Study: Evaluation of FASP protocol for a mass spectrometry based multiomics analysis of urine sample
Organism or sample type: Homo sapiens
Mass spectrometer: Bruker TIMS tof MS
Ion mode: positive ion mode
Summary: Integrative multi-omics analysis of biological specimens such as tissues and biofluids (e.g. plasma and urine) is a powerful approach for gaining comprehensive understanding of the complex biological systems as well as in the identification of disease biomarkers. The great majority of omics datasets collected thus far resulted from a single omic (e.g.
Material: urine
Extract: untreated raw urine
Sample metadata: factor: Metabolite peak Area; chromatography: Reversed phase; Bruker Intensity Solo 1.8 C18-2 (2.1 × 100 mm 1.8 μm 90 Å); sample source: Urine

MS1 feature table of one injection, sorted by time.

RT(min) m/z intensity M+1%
17.40 770.555 1.7e3 -
17.41 848.526 6.4e3 54
17.43 798.527 3.2e3 -
17.43 226.948 1.9e3 -
17.44 809.639 3.5e3 -
17.45 795.560 6.2e3 -
17.45 619.430 3.1e3 -
17.45 793.546 2.5e3 -
17.46 835.653 6.0e3 51
17.46 783.054 4.8e3 -
17.47 876.557 2.7e3 -
17.49 756.539 3.5e3 -
17.49 835.587 1.9e3 -
17.49 570.449 2.3e3 -
17.50 575.404 5.9e3 37
17.50 833.573 4.9e3 -
17.51 796.567 3.3e3 -
17.52 794.553 7.4e3 -
17.53 638.598 2.7e3 43
17.53 794.048 2.5e3 -
17.55 820.568 1.9e3 -
17.57 531.378 8.0e3 -
17.57 795.056 5.5e3 -
17.58 526.423 3.1e3 36
17.58 808.063 3.0e3 72
17.59 415.036 6.1e3 25
17.60 532.382 2.6e3 -
17.61 796.513 4.4e3 -
17.61 482.398 3.2e3 -
17.62 811.590 7.8e3 -
17.62 809.101 2.8e3 -
17.64 795.591 2.0e3 -
17.64 824.542 1.8e3 -
17.65 782.048 9.3e3 -
17.65 781.040 6.0e3 -
17.65 796.063 4.5e3 -
17.66 522.589 6.0e3 42
17.66 444.331 5.0e3 -
17.71 659.277 2.0e3 43
17.73 356.279 3.1e3 -
17.73 797.069 1.9e3 64
17.74 311.251 3.4e3 -
17.78 834.582 3.3e3 -
17.78 766.561 1.9e3 -
17.82 807.055 2.7e3 -
17.85 378.328 5.1e3 25
17.89 61.039 1.7e3 -
18.06 425.281 2.0e3 36
18.12 666.629 3.9e3 -
18.15 304.256 5.8e3 24
18.15 667.633 2.1e3 39
18.20 371.095 3.5e3 39
18.20 576.097 2.8e3 -
18.21 575.096 4.2e3 -
18.21 577.096 2.1e3 32
18.23 633.445 2.8e3 38
18.25 589.419 4.4e3 -
18.29 545.394 6.3e3 34
18.31 550.620 4.5e3 40
18.32 399.205 5.0e3 18
18.32 720.530 1.7e3 -
18.34 496.413 2.8e3 -
18.35 540.438 2.6e3 -
18.36 195.119 1.8e3 -
18.42 369.292 8.6e3 27
18.42 705.559 3.7e3 -
18.42 719.527 3.6e3 -
18.42 325.266 2.7e3 31
18.42 480.356 2.6e3 -
18.43 717.512 2.2e3 -
18.44 458.345 4.0e3 -
18.48 444.404 2.3e3 -
18.53 367.330 2.5e3 -
18.55 369.345 4.0e3 -
18.58 424.390 3.9e3 -
18.58 726.627 2.4e3 -
18.59 443.403 8.4e3 -
18.59 708.618 3.1e3 -
18.59 663.561 1.8e3 -
18.60 295.222 1.9e3 -
18.65 46.064 3.9e3 -
18.66 391.218 2.1e3 -
18.67 406.246 6.0e3 38
18.67 487.458 2.9e3 -
18.69 724.612 2.2e3 -
18.76 546.392 3.0e3 -
18.77 539.290 2.2e3 32
18.78 393.200 4.4e3 30
18.80 415.181 9.4e3 23
18.80 172.113 5.1e3 12
18.80 455.121 4.7e3 19
18.81 338.336 9.4e3 32
18.81 422.297 2.8e3 28
18.81 384.341 2.8e3 31
18.82 60.043 2.8e3 -
19.02 656.215 3.5e3 64
19.02 371.095 2.2e3 40
19.04 649.114 6.1e3 45
19.04 628.185 3.8e3 51
19.07 304.295 3.0e3 -
